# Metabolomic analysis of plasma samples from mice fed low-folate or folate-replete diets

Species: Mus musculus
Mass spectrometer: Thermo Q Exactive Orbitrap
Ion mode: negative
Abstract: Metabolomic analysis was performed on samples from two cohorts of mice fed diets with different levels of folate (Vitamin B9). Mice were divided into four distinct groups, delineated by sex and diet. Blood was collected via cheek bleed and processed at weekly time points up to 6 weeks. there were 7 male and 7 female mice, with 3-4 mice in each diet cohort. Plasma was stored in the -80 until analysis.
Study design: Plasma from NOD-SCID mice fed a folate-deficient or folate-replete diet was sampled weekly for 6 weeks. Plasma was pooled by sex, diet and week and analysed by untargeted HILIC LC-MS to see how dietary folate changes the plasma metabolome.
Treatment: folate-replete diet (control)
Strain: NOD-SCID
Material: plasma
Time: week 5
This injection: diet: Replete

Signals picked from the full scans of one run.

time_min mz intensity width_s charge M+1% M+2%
1.59 769.509 1.6e5 12 1 31 -
1.59 337.312 1.5e5 14 - - -
1.59 499.380 1.4e5 24 1 47 -
1.59 780.560 1.4e5 22 - - -
1.59 503.412 1.4e5 15 - - -
1.59 804.558 1.2e5 9 - - -
1.59 836.550 1.2e5 13 - - -
1.59 93.732 1.1e5 5 - - -
1.59 730.483 9.1e4 14 - - -
1.59 421.228 8.7e4 10 - - -
1.59 736.525 8.3e4 12 - - -
1.59 696.474 8.0e4 5 - - -
1.59 897.608 7.5e4 20 - - -
1.59 516.289 7.3e4 8 - - -
1.59 872.546 7.0e4 12 - - -
1.59 93.619 6.5e4 9 - - -
1.61 93.621 2.2e5 13 - - -
1.61 714.513 2.1e5 14 1 34 -
1.61 94.069 1.9e5 8 - - -
1.61 721.484 1.9e5 23 - - -
1.61 287.231 1.8e5 20 - - -
1.61 748.532 1.6e5 18 - - -
1.61 575.472 1.5e5 15 - - -
1.61 365.344 1.4e5 9 - - -
1.61 339.328 1.2e5 15 - - -
1.61 864.544 1.2e5 9 - - -
1.61 298.276 9.4e4 8 - - -
1.61 913.586 9.0e4 15 - - -
1.61 296.237 7.9e4 8 - - -
1.61 91.064 7.3e4 8 - - -
1.61 602.485 5.9e4 9 - - -
1.63 332.269 1.7e5 20 - - -
1.63 388.157 1.5e5 20 - - -
1.63 90.952 1.5e5 20 - - -
1.63 238.194 1.3e5 13 - - -
1.63 136.863 1.1e5 31 - - -
1.63 724.504 8.2e4 14 - - -
1.63 608.401 5.1e4 8 - - -
1.65 774.547 2.3e5 22 1 52 -
1.65 764.528 2.3e5 17 - - -
1.65 750.551 2.2e5 18 1 44 -
1.65 116.935 1.7e5 317 - - -
1.65 435.959 1.4e5 7 - - -
1.65 93.845 1.2e5 10 - - -
1.65 91.178 1.2e5 8 - - -
1.65 223.673 9.4e4 10 - - -
1.65 828.581 9.3e4 12 - - -
1.65 810.535 9.1e4 10 - - -
1.65 788.526 8.3e4 12 - - -
1.65 527.412 7.6e4 10 - - -
1.65 333.281 7.4e4 6 - - -
1.67 764.570 2.6e5 35 1 20 -
1.67 224.179 1.7e5 22 - - -
1.67 536.506 1.7e5 10 - - -
1.67 236.179 1.7e5 17 - - -
1.67 784.592 1.7e5 17 - - -
1.67 695.470 1.5e5 22 - - -
1.67 94.180 1.4e5 7 - - -
1.67 812.551 9.5e4 10 - - -
1.67 833.579 9.3e4 17 - - -
1.67 489.360 9.0e4 8 - - -
1.69 449.365 2.4e5 18 - - -
1.69 443.318 2.3e5 16 - - -
1.69 94.069 2.3e5 6 - - -
1.69 336.328 2.1e5 15 - - -
1.69 355.266 2.1e5 17 - - -
1.69 308.297 1.8e5 14 - - -
1.69 477.396 1.7e5 20 - - -
1.69 286.223 1.6e5 20 - - -
1.69 517.391 1.5e5 20 - - -
1.69 673.485 1.5e5 29 - - -
1.69 722.518 1.5e5 20 - - -
1.69 321.244 1.3e5 9 - - -
1.69 509.290 1.1e5 23 - - -
1.69 93.732 1.0e5 15 - - -
1.69 826.565 1.0e5 9 - - -
1.69 96.735 8.3e4 13 - - -
1.69 571.168 8.1e4 9 - - -
1.69 553.428 7.9e4 14 - - -
1.69 837.555 7.7e4 12 - - -
1.71 222.163 2.5e5 14 - - -
1.71 790.545 2.2e5 17 - - -
1.71 339.165 2.2e5 15 - - -
1.71 297.281 2.0e5 16 - - -
1.71 792.546 2.0e5 20 1 51 -
1.71 255.342 1.8e5 13 - - -
1.71 723.499 1.7e5 21 - - -
1.71 578.380 1.7e5 21 - - -
1.71 761.552 1.5e5 20 - - -
1.71 447.136 1.5e5 14 - - -
1.71 776.564 1.5e5 6 - - -
1.71 765.534 1.4e5 21 - - -
1.71 603.464 1.2e5 7 - - -
1.71 259.200 9.9e4 14 - - -
1.71 802.570 9.7e4 12 - - -
1.71 719.469 9.6e4 12 - - -
1.71 259.701 7.1e4 13 - - -
1.71 263.202 6.8e4 14 - - -
1.73 757.564 2.2e5 12 1 42 -
1.73 725.515 2.1e5 32 - - -
